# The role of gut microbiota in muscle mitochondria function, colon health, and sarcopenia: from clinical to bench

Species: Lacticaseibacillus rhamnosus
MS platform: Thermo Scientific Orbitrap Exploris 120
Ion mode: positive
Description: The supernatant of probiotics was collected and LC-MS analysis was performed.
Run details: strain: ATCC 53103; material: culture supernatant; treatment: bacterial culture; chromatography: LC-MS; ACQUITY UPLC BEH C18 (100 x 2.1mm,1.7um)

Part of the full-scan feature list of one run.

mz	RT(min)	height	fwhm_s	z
762.5	2.11	7.4e5	4	-
830.3	2.11	6.6e5	7	-
551.3	2.11	6.4e5	3	-
787.5	2.11	5.9e5	5	-
1143.7	2.11	5.7e5	5	-
816.5	2.11	5.7e5	5	-
786.8	2.11	5.6e5	11	-
783.2	2.12	3.1e6	5	1
783.5	2.12	3.0e6	5	-
397.2	2.12	2.6e6	3	-
783.8	2.12	2.3e6	4	-
852.8	2.12	8.8e5	7	-
852.2	2.12	8.4e5	7	-
773.8	2.12	7.2e5	8	-
567.3	2.12	4.8e5	5	-
245.1	2.14	4.6e6	5	1
217.1	2.14	2.0e6	4	-
239.1	2.14	1.3e6	5	-
777.2	2.14	5.3e5	5	-
813.2	2.15	4.5e6	4	-
308.2	2.15	4.0e6	5	1
798.2	2.15	3.1e6	6	1
797.8	2.15	2.9e6	7	1
1106.7	2.15	2.4e6	11	-
798.5	2.15	2.3e6	7	-
616.8	2.15	1.8e6	7	-
617.3	2.15	1.4e6	3	-
249.1	2.15	1.0e6	5	-
774.1	2.15	6.7e5	8	-
817.2	2.15	6.4e5	9	-
762.8	2.15	6.4e5	3	-
123.1	2.16	4.3e6	4	-
598.4	2.16	2.4e6	7	-
121.1	2.16	1.9e6	2	-
377.1	2.16	9.3e5	3	-
267.1	2.16	8.7e5	7	-
788.8	2.16	6.9e5	8	-
636.9	2.16	6.7e5	8	-
802.2	2.16	5.5e5	7	1
812.9	2.18	5.8e6	4	-
